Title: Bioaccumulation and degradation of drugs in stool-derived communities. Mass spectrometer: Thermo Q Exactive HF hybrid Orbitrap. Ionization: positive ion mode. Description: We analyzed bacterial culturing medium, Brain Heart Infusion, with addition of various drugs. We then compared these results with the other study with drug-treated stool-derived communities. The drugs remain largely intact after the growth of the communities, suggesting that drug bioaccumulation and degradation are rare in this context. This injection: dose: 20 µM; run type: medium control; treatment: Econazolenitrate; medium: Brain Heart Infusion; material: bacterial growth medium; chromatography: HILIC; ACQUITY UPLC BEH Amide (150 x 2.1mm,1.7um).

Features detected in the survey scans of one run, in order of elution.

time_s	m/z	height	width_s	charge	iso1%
59	342.075	6.6e5	6	-	-
59	285.017	6.2e5	6	-	-
59	516.164	6.1e5	3	-	-
59	200.139	5.2e5	8	-	-
59	164.071	4.4e5	6	-	-
59	162.076	4.2e5	5	-	-
59	501.164	3.4e5	3	-	-
59	269.186	3.2e5	4	-	-
59	315.064	9.5e5	4	-	-
59	258.074	6.7e5	4	-	-
59	493.148	4.8e5	2	-	-
59	483.243	4.2e5	4	-	-
60	158.118	1.1e6	47	-	-
60	515.180	8.0e5	4	-	-
60	280.038	3.5e5	6	-	-
60	190.107	2.7e6	6	-	-
60	144.102	8.9e5	9	-	-
60	129.066	7.9e5	6	-	-
60	223.144	6.1e5	7	-	-
60	483.293	5.8e5	5	-	-
60	265.001	5.7e5	2	-	-
60	262.130	3.7e5	12	-	-
60	249.145	3.7e5	6	-	-
61	151.042	8.0e5	3	-	-
61	133.032	7.0e5	4	-	-
61	313.176	3.9e5	8	-	-
61	200.092	1.1e6	9	-	-
61	505.275	1.1e6	7	1	28
61	249.124	7.9e5	9	-	-
61	291.994	5.7e5	6	-	-
61	485.277	4.9e5	8	-	-
61	100.040	4.4e5	4	-	-
61	280.106	2.2e6	8	-	-
61	154.990	1.7e6	10	-	-
61	287.208	1.7e6	8	1	16
61	174.076	6.9e5	9	-	-
61	268.118	5.4e5	12	-	-
61	270.095	4.4e5	11	-	-
61	291.134	3.4e5	8	-	-
62	197.129	2.8e6	12	1	13
62	169.080	2.4e6	6	-	-
62	300.192	1.5e6	6	1	16
62	205.064	1.0e6	8	-	-
62	60.537	7.7e5	10	-	-
62	373.245	5.3e5	8	-	-
62	345.038	5.2e5	4	-	-
62	265.118	5.1e5	10	-	-
62	164.074	4.8e5	5	-	-
62	273.017	4.1e5	6	-	-
62	213.980	3.1e6	6	-	-
62	257.150	2.2e6	11	-	-
62	398.065	1.7e6	4	1	21
62	85.040	1.3e6	6	-	-
62	414.096	1.1e6	4	-	-
62	386.065	8.4e5	5	-	-
62	413.112	7.3e5	3	-	-
62	413.266	7.1e5	8	-	-
62	371.054	6.5e5	4	-	-
62	60.538	5.9e5	9	-	-
62	455.123	5.1e5	6	-	-
62	470.170	5.1e5	3	-	-
62	369.165	3.6e5	6	-	-
62	259.002	3.4e5	5	-	-
63	129.102	2.2e6	5	-	-
63	231.990	7.6e5	6	-	-
63	144.066	6.0e5	11	-	-
63	173.092	5.4e5	6	-	-
63	233.059	5.4e5	5	-	-
63	107.061	5.2e5	5	-	-
63	267.134	3.5e5	10	-	-
63	357.038	1.8e6	5	1	18
63	269.150	8.5e5	11	-	-
63	191.118	3.4e5	16	-	-
63	356.218	3.7e6	6	1	17
63	259.108	1.4e6	6	1	26
63	157.097	1.0e6	6	-	-
63	224.118	1.0e6	8	-	-
63	257.007	5.4e5	5	-	-
63	368.159	4.0e5	13	-	-
63	375.260	3.5e5	10	-	-
64	433.242	2.4e6	12	1	23
64	352.185	1.8e6	9	1	18
64	231.134	1.7e6	7	-	-
64	298.116	1.2e6	6	1	22
64	215.122	1.2e6	5	-	-
64	289.176	7.7e5	11	-	-
64	154.050	6.1e5	4	-	-
64	473.261	5.7e5	8	-	-
64	372.064	3.8e5	4	-	-
64	278.122	3.7e5	4	-	-
64	456.318	1.2e6	7	1	20
64	265.191	9.9e5	6	-	-
64	345.166	9.1e5	6	-	-
64	217.118	7.9e5	7	-	-
64	299.160	5.1e5	6	-	-
64	144.138	4.9e5	7	-	-
64	449.216	4.6e5	11	-	-
64	472.313	4.3e5	4	-	-
65	146.118	2.5e6	4	1	10
65	449.237	1.8e6	7	-	-
